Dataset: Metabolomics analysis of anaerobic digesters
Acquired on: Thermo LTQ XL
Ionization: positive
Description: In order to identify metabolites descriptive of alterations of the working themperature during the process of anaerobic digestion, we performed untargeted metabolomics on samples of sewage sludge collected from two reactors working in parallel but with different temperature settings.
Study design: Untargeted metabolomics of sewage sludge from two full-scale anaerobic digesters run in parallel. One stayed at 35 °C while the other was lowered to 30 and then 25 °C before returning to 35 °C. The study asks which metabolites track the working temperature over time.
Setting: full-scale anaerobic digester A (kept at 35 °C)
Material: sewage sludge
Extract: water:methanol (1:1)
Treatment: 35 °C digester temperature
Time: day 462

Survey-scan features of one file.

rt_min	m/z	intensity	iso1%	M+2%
21.98	166.115	1.6e4	-	-
21.98	326.067	1.2e4	-	-
22.00	268.097	2.5e4	-	-
22.00	155.087	8.0e3	-	-
22.03	182.031	8.0e3	-	-
22.03	114.892	7.3e3	-	-
22.04	146.093	1.9e4	-	-
22.04	256.964	1.1e4	-	-
22.04	449.215	8.4e3	-	-
22.06	263.178	7.5e3	-	-
22.10	60.044	3.7e5	-	-
22.10	146.094	1.6e4	-	-
22.12	199.180	8.4e3	-	-
22.13	212.086	1.3e4	-	-
22.13	288.117	1.1e4	-	-
22.15	74.096	7.8e4	-	-
22.15	151.096	8.6e3	-	-
22.15	77.004	8.1e3	-	-
22.16	364.091	1.8e4	-	-
22.16	164.049	1.7e4	-	-
22.16	83.060	1.1e4	-	-
22.16	56.049	8.5e3	-	-
22.18	98.975	7.9e3	-	-
22.18	567.328	7.4e3	-	-
22.18	158.153	6.9e3	-	-
22.21	165.109	3.5e5	-	-
22.21	64.015	2.3e5	-	-
22.21	325.072	1.4e4	-	-
22.21	372.347	1.3e4	-	-
22.21	507.328	1.0e4	-	-
22.21	213.934	7.8e3	-	-
22.22	158.996	2.7e4	-	-
22.22	120.966	2.0e4	-	-
22.22	286.107	1.7e4	-	-
22.22	411.321	1.3e4	-	-
22.22	155.087	1.0e4	-	-
22.22	241.049	9.2e3	-	-
22.22	105.042	8.0e3	-	-
22.22	194.598	7.7e3	-	-
22.22	61.047	7.3e3	-	-
